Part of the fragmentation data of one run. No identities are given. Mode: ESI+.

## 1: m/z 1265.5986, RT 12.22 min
mass = 644.3017; 645.2928; 643.3560
Abund = 1000; 621; 612

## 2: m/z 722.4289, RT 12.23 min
mass = 705.5903; 621.2405; 704.9422; 184.1711; 659.4023; 624.6185; 638.0928; 623.8054; 677.3664; 662.1335; 342.0284; 679.6139; 402.1675; 596.2608
Abund = 1000; 634; 270; 266; 245; 210; 160; 138; 128; 110; 102; 98; 75; 74

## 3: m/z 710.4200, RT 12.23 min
mass = 623.4218; 622.4288; 621.3920; 625.2248; 683.4186; 667.1003; 651.5744; 252.1925; 652.9326; 644.4329; 628.3655; 606.0998; 634.0899; 626.1797
Abund = 1000; 388; 143; 103; 67; 54; 50; 46; 40; 32; 32; 31; 31; 30

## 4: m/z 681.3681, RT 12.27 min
mass = 622.3948; 604.3502; 625.5787; 621.4970; 542.2953; 199.0933; 673.1188; 605.2913; 654.4720; 598.9398; 556.5034; 566.1865; 663.6436; 519.5026
Abund = 1000; 421; 243; 221; 186; 165; 162; 122; 107; 101; 101; 100; 90; 80

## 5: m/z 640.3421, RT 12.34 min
mass = 623.5250; 582.4820; 559.3373; 558.1328; 542.5176; 584.3151; 622.4721; 555.1122; 581.1678; 583.2516; 579.1944; 573.2089; 371.2808; 585.1891
Abund = 1000; 221; 124; 98; 97; 95; 91; 88; 74; 67; 65; 60; 55; 52

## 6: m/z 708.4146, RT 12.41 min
mass = 621.2857; 623.3529; 691.5816; 650.1489; 627.2957; 648.5570; 567.5720; 632.5060; 665.2835; 626.6824; 362.2585; 690.4368; 183.9672; 651.4265
Abund = 1000; 429; 392; 245; 200; 191; 175; 170; 152; 144; 139; 137; 134; 131

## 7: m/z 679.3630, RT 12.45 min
mass = 597.3723; 662.5261; 619.2599; 661.7034; 621.4436; 515.4492; 365.4393; 620.3233; 637.3165; 574.3031; 613.1473; 634.7283; 611.5308; 595.1241
Abund = 1000; 682; 630; 568; 514; 501; 448; 388; 368; 351; 337; 334; 293; 269

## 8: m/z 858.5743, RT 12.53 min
mass = 720.5938; 504.2912; 503.2784; 771.5341; 773.0691; 799.3259; 776.6821; 479.1921; 673.6489; 815.0979; 547.8555; 506.1213; 840.7884; 839.9266
Abund = 1000; 309; 292; 178; 161; 135; 135; 96; 86; 76; 74; 67; 61; 59

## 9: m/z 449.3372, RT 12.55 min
mass = 367.0117; 390.9748; 363.9947; 430.8799; 406.8805; 441.0031; 290.1824; 128.9034; 432.3612; 365.0209; 389.2018; 390.0405; 294.9409; 284.9456
Abund = 1000; 878; 639; 638; 621; 511; 463; 444; 430; 405; 371; 352; 341; 322

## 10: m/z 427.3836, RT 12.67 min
mass = 409.3949; 408.3953; 427.3786; 232.2502; 230.2060; 218.2483; 286.2909; 258.2434; 217.2141; 231.1922; 285.2778; 287.3369; 216.1841; 229.2311
Abund = 1000; 593; 197; 194; 161; 156; 155; 143; 137; 131; 127; 125; 117; 115

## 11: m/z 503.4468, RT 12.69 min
mass = 486.3180; 421.0773; 485.5017; 460.0349; 445.0864; 443.0809; 417.9695; 422.1970; 405.2535; 324.0814; 134.9340; 494.5816; 433.2290; 458.9954
Abund = 1000; 527; 372; 311; 205; 192; 173; 160; 141; 134; 133; 126; 121; 117

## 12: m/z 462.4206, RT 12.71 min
mass = 444.3748; 445.1878; 427.4244; 192.1364; 404.2576; 409.4092; 381.0136; 404.9794; 403.1242; 195.1699; 457.2976; 453.8191; 402.1084; 376.9125
Abund = 1000; 522; 461; 209; 203; 182; 140; 139; 128; 100; 97; 85; 82; 80

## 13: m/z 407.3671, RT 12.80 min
mass = 227.2450; 283.3002; 187.1617; 269.2155; 229.2312; 257.2424; 255.2081; 215.1601; 177.1563; 201.1656; 217.1725; 213.1705; 311.2838; 191.2104
Abund = 1000; 596; 536; 535; 516; 474; 442; 411; 347; 346; 345; 334; 333; 323

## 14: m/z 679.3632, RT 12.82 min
mass = 662.5605; 661.4122; 621.1847; 593.9318; 597.1674; 643.3474; 634.9369; 591.0283; 647.8170; 559.1904; 611.6776; 649.5491; 309.3826; 183.8900
Abund = 1000; 473; 383; 339; 224; 143; 115; 105; 101; 101; 99; 90; 83; 83

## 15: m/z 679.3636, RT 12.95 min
mass = 662.5670; 184.0884; 661.7871; 597.2227; 594.1500; 620.9697; 661.0508; 623.4989; 592.1289; 648.4376; 589.8069; 618.7271; 490.2601; 567.6172
Abund = 1000; 627; 425; 219; 190; 172; 101; 92; 86; 73; 71; 69; 65; 65

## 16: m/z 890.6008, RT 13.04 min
mass = 509.2018; 487.2177; 510.2059; 527.2122; 505.2336; 528.2156; 488.2204; 506.2320; 292.9819; 756.2701; 856.4022; 184.9881; 688.1896; 523.3535
Abund = 1000; 820; 625; 477; 391; 374; 284; 214; 184; 170; 155; 150; 150; 147

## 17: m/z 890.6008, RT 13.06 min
mass = 510.2598; 509.1638; 488.2770; 487.1860; 507.2997; 505.2486; 511.1959; 489.1677; 873.7300; 512.1977; 816.4410; 831.6433; 527.3793; 827.6442
Abund = 1000; 689; 485; 439; 418; 371; 236; 157; 126; 93; 77; 74; 69; 66

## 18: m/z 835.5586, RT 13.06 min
mass = 219.1744; 308.1240; 364.1866; 336.1917; 163.1117; 252.0613; 179.1066; 294.1072; 280.1323; 262.1185; 184.0738; 235.1691
Abund = 1000; 638; 583; 254; 82; 64; 28; 17; 15; 13; 13; 12

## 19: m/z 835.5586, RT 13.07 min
mass = 582.1423; 526.1262; 364.0763; 688.2146; 744.2365; 219.1043; 308.0456; 800.5787; 580.3420; 470.2468; 686.9916; 799.7396; 524.5278; 743.0403
Abund = 1000; 806; 716; 674; 286; 279; 204; 61; 60; 55; 49; 45; 37; 30

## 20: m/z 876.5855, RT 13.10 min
mass = 816.4916; 858.7031; 791.3033; 509.1664; 475.2582; 789.6813; 859.5246; 658.3419; 833.2119; 809.5799; 819.0236; 794.5308; 800.7547; 594.3613
Abund = 1000; 733; 662; 631; 571; 563; 547; 514; 486; 458; 449; 434; 415; 360

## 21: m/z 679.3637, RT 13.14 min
mass = 662.5076; 619.0657; 597.0980; 184.0139; 661.3539; 593.9949; 621.5886; 595.0608; 185.1574; 311.0759; 616.7948; 637.1484; 547.6964; 381.0953
Abund = 1000; 375; 325; 295; 282; 212; 193; 118; 115; 100; 74; 73; 73; 72

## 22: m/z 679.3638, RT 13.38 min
mass = 662.4540; 184.0502; 597.0433; 621.1650; 595.1219; 661.3798; 594.5177; 611.2612; 593.7498; 185.0664; 597.8929; 575.6991; 444.0189; 619.1957
Abund = 1000; 894; 418; 373; 358; 283; 263; 214; 179; 167; 163; 157; 156; 151

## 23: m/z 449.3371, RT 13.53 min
mass = 431.4389; 390.9000; 432.5294; 364.9894; 405.1397; 366.9744; 141.0515; 291.2230; 364.1663; 142.0935; 389.2912; 289.1521; 313.3313; 415.3300
Abund = 1000; 566; 407; 376; 348; 332; 315; 311; 258; 240; 211; 203; 183; 181

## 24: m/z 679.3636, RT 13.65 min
mass = 662.5044; 621.2690; 184.1165; 661.7604; 597.2215; 660.9957; 594.3846; 670.4449; 345.1373; 596.2530; 636.1515; 336.2390; 555.4622; 287.1817
Abund = 1000; 967; 357; 321; 318; 302; 170; 127; 111; 102; 94; 93; 89; 86

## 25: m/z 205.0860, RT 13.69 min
mass = 164.9210; 205.0886; 178.9626; 142.9316; 90.0562
Abund = 1000; 997; 347; 279; 245

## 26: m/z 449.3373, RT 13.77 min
mass = 431.2887; 141.1782; 363.9811; 433.1740; 142.1216; 239.2827; 440.2816; 367.0776; 387.0860; 432.3087; 389.2599; 100.1161; 357.4329; 405.2874
Abund = 1000; 426; 364; 310; 287; 265; 265; 258; 255; 244; 216; 216; 206; 196

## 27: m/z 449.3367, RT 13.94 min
mass = 431.4384; 390.8277; 413.4005; 291.3350; 432.3481; 389.2358; 363.7308; 364.3458; 438.4635; 433.2525; 365.0471; 373.9800; 289.3039; 387.1078
Abund = 1000; 297; 287; 251; 226; 198; 155; 145; 135; 128; 118; 117; 106; 99

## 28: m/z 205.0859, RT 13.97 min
mass = 164.9210; 178.9603; 162.1274; 184.1608; 110.9080; 96.8818; 190.8008
Abund = 1000; 417; 275; 228; 221; 196; 173

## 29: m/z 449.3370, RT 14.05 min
mass = 431.3432; 391.1603; 367.0972; 290.2347; 291.2647; 389.3143; 364.1225; 433.1399; 432.4926; 308.2135; 407.0806; 324.3702; 408.4451; 313.3035
Abund = 1000; 460; 372; 260; 203; 171; 159; 143; 141; 127; 127; 115; 114; 112

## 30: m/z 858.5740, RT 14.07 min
mass = 673.5931; 784.5092; 771.6489; 800.6123; 798.3816; 799.7570; 773.4687; 840.2684; 778.5966; 479.2498; 738.2226; 670.4290; 776.9955; 576.3734
Abund = 1000; 226; 219; 217; 189; 187; 117; 111; 92; 66; 64; 55; 54; 50

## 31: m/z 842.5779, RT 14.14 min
mass = 377.2961; 463.1747; 824.8566; 761.0001; 485.1463; 461.1719; 524.3264; 755.2657; 784.3989; 487.2557; 577.4965; 797.4025; 639.9531; 269.2942
Abund = 1000; 982; 965; 787; 776; 670; 610; 559; 522; 481; 423; 400; 374; 348

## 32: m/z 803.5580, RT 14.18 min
mass = 219.1745; 220.1778; 221.1808; 184.0732; 203.1422
Abund = 1000; 799; 187; 14; 11

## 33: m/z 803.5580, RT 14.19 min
mass = 219.1505; 220.1308; 786.4790; 221.1368; 785.6661; 730.5358; 203.0849; 204.1087; 729.7801; 561.2214; 784.5460; 562.2330; 505.1292; 728.8624
Abund = 1000; 802; 454; 176; 149; 99; 76; 47; 41; 33; 32; 23; 20; 18

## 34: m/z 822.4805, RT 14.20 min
mass = 766.3842; 604.2827; 548.2657; 763.5313; 386.1476; 804.6379; 767.0243; 518.3339; 623.5591; 762.5786; 760.3180
Abund = 1000; 688; 96; 86; 60; 37; 21; 21; 19; 15; 10

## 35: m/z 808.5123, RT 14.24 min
mass = 589.3876; 370.2055; 588.4398; 371.1739; 590.3344; 241.1452; 372.1609; 242.1624
Abund = 1000; 520; 421; 370; 195; 85; 49; 44

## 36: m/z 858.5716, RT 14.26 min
mass = 640.2086; 673.5720; 422.1383; 841.5558; 840.3452; 773.2980; 604.2443; 738.4951; 778.5480; 822.4046; 689.7197; 798.4051; 776.2654; 481.3416
Abund = 1000; 789; 379; 352; 260; 247; 224; 217; 210; 198; 179; 175; 151; 133

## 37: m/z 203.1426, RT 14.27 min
mass = 185.1226; 175.1500; 143.0464; 145.1531; 133.0931; 101.1042; 121.1148; 81.0636; 161.9594; 176.0344; 163.0819; 109.1506; 180.0441; 157.0971
Abund = 1000; 678; 603; 315; 292; 156; 145; 133; 110; 81; 72; 64; 59; 51

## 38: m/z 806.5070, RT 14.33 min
mass = 588.3499; 806.5150; 370.1561; 589.3462; 241.1326; 371.1357; 219.1477
Abund = 1000; 822; 567; 132; 93; 41; 10

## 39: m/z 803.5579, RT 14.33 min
mass = 219.1744; 220.1777; 221.1808; 716.4420
Abund = 1000; 705; 171; 12

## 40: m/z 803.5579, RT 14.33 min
mass = 219.1631; 220.1628; 786.5175; 785.7724; 221.1230; 730.3947; 203.1027; 729.2750; 204.1722; 784.5833; 716.5006; 562.2834; 674.4731; 561.3713
Abund = 1000; 755; 414; 171; 164; 97; 69; 47; 40; 33; 22; 22; 19; 17

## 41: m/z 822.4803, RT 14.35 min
mass = 604.2874; 766.4207; 386.1830; 763.5072; 548.3193; 559.8045; 623.5323; 762.6039; 518.2932; 735.4525; 637.6937; 568.4927; 737.2766; 494.3115
Abund = 1000; 658; 163; 88; 75; 31; 30; 26; 24; 17; 16; 14; 14; 12

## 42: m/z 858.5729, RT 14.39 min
mass = 673.5286; 773.1747; 771.5601; 840.6626; 640.3698; 800.4932; 481.3431; 598.6484; 506.2216; 482.2971; 822.6303; 798.5410; 799.6321; 828.5260
Abund = 1000; 203; 159; 155; 141; 99; 91; 89; 88; 81; 78; 76; 74; 70

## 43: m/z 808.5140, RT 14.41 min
mass = 623.5187; 589.3728; 370.1505; 590.3818; 371.1432; 588.3449; 372.1342; 241.1096; 242.1319; 591.4158; 484.4860; 721.6396; 749.6965; 748.7841
Abund = 1000; 843; 509; 460; 389; 338; 119; 92; 67; 55; 35; 26; 22; 21

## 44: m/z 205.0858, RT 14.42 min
mass = 164.9202; 162.1278; 205.0885; 178.9605; 121.1001; 126.9402; 116.9920; 130.0916
Abund = 1000; 716; 479; 316; 302; 245; 220; 208

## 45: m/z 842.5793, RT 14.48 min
mass = 486.2364; 784.4241; 485.2422; 722.4247; 463.1755; 464.2606; 822.4571; 824.4285; 773.8854; 762.5669; 782.5574; 757.1382; 564.0884; 606.3622
Abund = 1000; 693; 585; 432; 422; 419; 272; 241; 238; 227; 198; 191; 186; 180

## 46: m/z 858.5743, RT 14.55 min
mass = 673.5837; 361.2681; 799.4637; 840.6125; 776.5646; 798.6006; 771.5267; 505.4370; 800.3165; 717.6816; 283.0282; 507.2513; 839.9052; 472.2115
Abund = 1000; 129; 111; 104; 97; 76; 76; 65; 62; 60; 59; 58; 57; 57

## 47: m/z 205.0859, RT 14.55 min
mass = 164.9205; 162.1278; 205.0892; 188.1445; 103.0233
Abund = 1000; 892; 619; 406; 320

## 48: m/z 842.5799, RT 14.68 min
mass = 842.5743; 824.6807; 511.3016; 782.5713; 784.5077; 512.3293; 783.7077; 755.5535; 699.5076; 657.6920; 486.3302; 781.4015; 759.9215; 757.3234
Abund = 1000; 144; 127; 115; 100; 94; 65; 54; 54; 51; 43; 40; 37; 35

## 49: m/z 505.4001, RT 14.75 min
mass = 505.4071; 487.4546; 496.8890; 447.2013; 488.4152; 422.9584; 469.2104; 333.6909; 461.3972; 329.2899; 420.3106; 448.1137; 421.0042; 337.2370
Abund = 1000; 502; 397; 289; 223; 201; 129; 93; 92; 89; 89; 79; 70; 63

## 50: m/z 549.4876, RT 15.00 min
mass = 549.4941; 313.2392; 237.1586; 239.1453; 265.1878; 219.1530; 211.1343; 475.4244; 135.1062; 137.0945; 293.1715; 123.0981; 149.1585; 121.0410
Abund = 1000; 668; 386; 240; 161; 99; 90; 80; 72; 60; 53; 51; 46; 44

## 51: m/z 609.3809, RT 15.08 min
mass = 591.4806; 419.2159; 475.3011; 551.3873; 592.5699; 471.5092; 549.1649; 398.9233; 184.0506; 553.4611; 527.3597; 363.2168; 522.3607; 310.3148
Abund = 1000; 597; 597; 593; 509; 468; 261; 182; 140; 121; 110; 108; 107; 104

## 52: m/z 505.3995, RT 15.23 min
mass = 487.6926; 497.1467; 448.2727; 357.1855; 488.9801; 380.3744; 228.1024; 447.1808; 416.1776; 429.4723; 477.6505; 465.2672; 434.7381; 274.3408
Abund = 1000; 567; 222; 199; 190; 177; 158; 143; 93; 90; 75; 67; 65; 61

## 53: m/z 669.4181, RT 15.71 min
mass = 308.2953; 309.3081; 362.2954; 611.4658; 651.5068; 361.2729; 441.2638; 571.4838; 587.3572; 549.5594; 467.4012; 528.4951; 584.2779; 270.2543
Abund = 1000; 425; 410; 313; 266; 200; 140; 59; 48; 31; 27; 26; 26; 26

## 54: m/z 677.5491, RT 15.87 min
mass = 184.0734; 185.0770; 186.0778; 124.9998
Abund = 1000; 297; 131; 10

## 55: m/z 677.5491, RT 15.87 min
mass = 184.0778; 185.0627; 186.1963; 659.5967
Abund = 1000; 300; 132; 118

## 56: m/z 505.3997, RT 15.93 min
mass = 487.4466; 420.1868; 250.0819; 497.5010; 469.4752; 273.2548; 447.2031; 198.9191; 446.1812; 239.3009; 283.0603; 445.2017; 311.2836; 375.2826
Abund = 1000; 319; 204; 197; 161; 160; 158; 157; 154; 149; 126; 116; 114; 107

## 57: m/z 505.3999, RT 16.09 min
mass = 447.2580; 497.0284; 488.3692; 421.1963; 469.4588; 422.2630; 417.0574; 219.2079; 367.3326; 434.4294; 442.1929; 415.1607; 356.7571; 418.2637
Abund = 1000; 834; 480; 419; 399; 242; 219; 199; 146; 141; 138; 137; 119; 118

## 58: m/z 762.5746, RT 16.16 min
mass = 704.5120; 577.4691; 621.4867; 576.5131; 575.6196; 733.1750; 762.5709
Abund = 1000; 278; 124; 43; 36; 15; 14

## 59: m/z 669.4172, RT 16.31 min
mass = 571.5024; 611.4358; 545.5083; 544.5854; 549.5427; 651.5893; 543.7147; 522.5695; 508.9463; 609.0546; 618.7323; 308.3270
Abund = 1000; 465; 192; 128; 124; 34; 27; 15; 15; 13; 11; 11

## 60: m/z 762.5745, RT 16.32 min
mass = 621.4568; 577.4641; 704.5712; 576.4510; 575.5138; 732.3749; 703.5914; 183.9937; 733.0935; 718.6984; 723.5571; 719.4523; 337.2502; 702.4454
Abund = 1000; 341; 304; 71; 60; 46; 39; 35; 31; 18; 16; 15; 15; 15

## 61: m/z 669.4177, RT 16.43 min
mass = 571.5254; 611.4554; 544.6910; 549.5931; 545.5733; 372.1192; 323.3173; 633.5967; 531.9259; 283.1568; 572.1487
Abund = 1000; 780; 97; 86; 79; 39; 34; 33; 27; 27; 12

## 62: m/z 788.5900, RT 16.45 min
mass = 184.0734; 603.5264; 476.3130; 602.5190; 601.5181; 215.2603; 589.0777; 303.9610; 372.3662; 268.9149; 306.6939; 673.9045; 238.2243; 219.1764
Abund = 1000; 569; 126; 103; 84; 79; 77; 72; 68; 65; 64; 64; 63; 62

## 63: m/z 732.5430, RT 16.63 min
mass = 184.0370; 185.0418; 186.0600
Abund = 1000; 272; 105

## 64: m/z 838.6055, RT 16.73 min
mass = 653.5737; 780.6472; 652.6010; 753.6125; 651.5558; 514.6652; 513.5730; 697.6125; 740.6101; 779.3058; 512.5265; 625.7326; 694.5073; 803.5950
Abund = 1000; 338; 132; 130; 117; 37; 24; 19; 14; 13; 12; 11; 10; 10

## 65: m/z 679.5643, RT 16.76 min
mass = 184.0735; 185.0771; 186.0779; 124.9999
Abund = 1000; 287; 132; 21

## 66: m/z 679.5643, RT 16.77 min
mass = 184.0658; 185.0911; 186.0968; 661.6183
Abund = 1000; 323; 117; 66

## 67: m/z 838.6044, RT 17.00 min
mass = 653.5955; 652.6561; 651.5646; 780.5750; 697.5654
Abund = 1000; 152; 101; 89; 53

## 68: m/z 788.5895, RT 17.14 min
mass = 730.5426; 603.5238; 647.4916
Abund = 1000; 845; 252

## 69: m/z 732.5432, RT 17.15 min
mass = 184.0701; 185.0463; 186.0728
Abund = 1000; 240; 107

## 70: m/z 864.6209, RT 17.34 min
mass = 806.5596; 679.5063; 779.5995; 763.4384; 681.3863; 836.0640; 782.6250; 651.7094; 677.5531; 476.3352; 686.5665; 719.6618; 846.3548; 766.3941
Abund = 1000; 552; 127; 29; 28; 26; 23; 20; 18; 18; 17; 17; 16; 16

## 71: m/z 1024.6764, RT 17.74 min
mass = 1006.6267; 520.4207; 862.5237; 538.6081; 844.5323; 682.6735; 700.7005; 502.5479; 940.4479; 942.5189; 860.6245; 782.4775; 490.5508; 978.8293
Abund = 1000; 638; 148; 111; 101; 56; 54; 50; 35; 34; 30; 27; 27; 20

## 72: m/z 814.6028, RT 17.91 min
mass = 629.5228; 673.4816; 756.5478; 628.6849; 627.5749
Abund = 1000; 197; 185; 156; 81

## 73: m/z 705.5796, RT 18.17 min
mass = 184.0735; 185.0771; 186.0779; 125.0000
Abund = 1000; 270; 116; 12

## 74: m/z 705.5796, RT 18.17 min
mass = 184.0400; 185.0314; 687.5514; 186.0280
Abund = 1000; 240; 112; 105

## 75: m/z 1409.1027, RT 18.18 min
mass = 889.6641; 706.5831; 703.6248; 704.6471; 888.8809; 887.7689; 705.6584; 886.7041; 720.6675; 717.6124; 685.6666; 809.7908; 830.4183; 1350.0753
Abund = 1000; 800; 769; 351; 294; 242; 219; 108; 88; 40; 24; 19; 15; 12

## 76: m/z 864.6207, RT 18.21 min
mass = 806.5518; 679.5847; 846.6900; 522.5390; 521.4708; 846.0214; 520.5511; 733.7029; 804.5763; 766.4579; 684.8123; 540.5916; 490.5187; 341.3827
Abund = 1000; 657; 414; 85; 58; 41; 38; 32; 25; 23; 23; 20; 16; 13

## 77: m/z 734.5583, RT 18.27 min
mass = 184.0474; 185.0706; 186.0673
Abund = 1000; 275; 101

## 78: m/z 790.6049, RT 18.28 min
mass = 732.5598; 649.5327; 605.5652; 604.5982; 603.5579; 184.1165; 733.1766
Abund = 1000; 544; 135; 22; 14; 13; 11

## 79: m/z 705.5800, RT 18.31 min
mass = 184.0734; 185.0770; 186.0777; 125.0000
Abund = 1000; 265; 114; 13

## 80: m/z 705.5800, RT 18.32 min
mass = 184.1021; 185.0862; 186.1375; 687.7590; 687.1346
Abund = 1000; 361; 154; 130; 17

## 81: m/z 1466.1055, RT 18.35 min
mass = 733.5359; 732.5582; 734.5150; 747.5409; 746.4971; 748.5470; 916.5660; 1407.0786; 917.6346; 915.5773; 818.6874; 1406.1215
Abund = 1000; 658; 538; 150; 80; 75; 52; 48; 44; 25; 16; 12

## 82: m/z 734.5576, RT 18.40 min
mass = 184.0627; 185.0298; 186.0690; 498.4658
Abund = 1000; 281; 110; 10

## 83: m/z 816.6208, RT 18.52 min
mass = 631.5305; 758.5458; 675.5837; 629.5503; 630.6268; 757.6082; 476.3425; 770.6578; 633.6377; 377.3163; 773.0476; 478.2705; 756.5475; 688.9958
Abund = 1000; 741; 231; 136; 134; 61; 20; 18; 17; 17; 16; 14; 14; 11

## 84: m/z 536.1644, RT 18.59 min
mass = 281.0512; 299.0620; 149.0450; 415.0371; 344.9768; 147.0658; 326.9662; 221.0847; 341.0183; 359.0287; 223.0638; 167.0555; 239.0954; 225.0433
Abund = 1000; 771; 584; 368; 245; 173; 160; 148; 146; 120; 111; 83; 51; 50

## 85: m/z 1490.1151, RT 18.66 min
mass = 758.5530; 732.5225; 746.5651; 772.5585; 941.6515; 1431.0477; 915.7388; 843.5811
Abund = 1000; 931; 135; 135; 57; 53; 48; 11

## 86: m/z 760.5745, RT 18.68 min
mass = 184.0811; 185.0829; 186.0775
Abund = 1000; 258; 111

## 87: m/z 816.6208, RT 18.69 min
mass = 631.6608; 758.6632; 675.5192; 630.6010; 629.5977; 756.5892; 560.4073; 757.3998; 478.2856; 262.2663; 480.3264; 526.5424; 603.6107; 530.3638
Abund = 1000; 608; 317; 185; 134; 46; 31; 27; 21; 17; 14; 12; 12; 11

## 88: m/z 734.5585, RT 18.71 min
mass = 184.0136; 185.0084; 186.0159; 498.3937
Abund = 1000; 264; 103; 10

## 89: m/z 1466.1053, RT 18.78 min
mass = 733.5452; 732.5403; 734.5248; 747.5536; 748.5779; 746.5317; 1406.9835; 916.6105; 917.5402; 915.8030; 817.7238
Abund = 1000; 587; 508; 127; 92; 80; 49; 46; 30; 14; 11

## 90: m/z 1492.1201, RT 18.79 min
mass = 759.6132; 733.6060; 758.6278; 732.5982; 760.6204; 734.5953; 747.6355; 773.6696; 1433.1543; 772.6046; 746.6821; 774.6184; 916.6656; 748.6208
Abund = 1000; 948; 636; 607; 605; 499; 182; 149; 116; 99; 88; 84; 82; 77

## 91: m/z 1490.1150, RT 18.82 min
mass = 758.5663; 732.5508; 746.5822; 772.5806; 1431.0713; 941.6581; 915.6135; 733.2592; 843.8279
Abund = 1000; 872; 142; 128; 67; 66; 56; 12; 11

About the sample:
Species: Homo sapiens
MS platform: LTQ Orbitrap Velos
Material: cultured cells (lipid extract)
Time: 24 h post infection
Method: positive ion mode lipidomics, LC-MS/MS
Strain: Huh7 cell line
Treatment: mock infection
Data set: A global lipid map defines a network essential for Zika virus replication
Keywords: lipidomics, Zika virus
MassIVE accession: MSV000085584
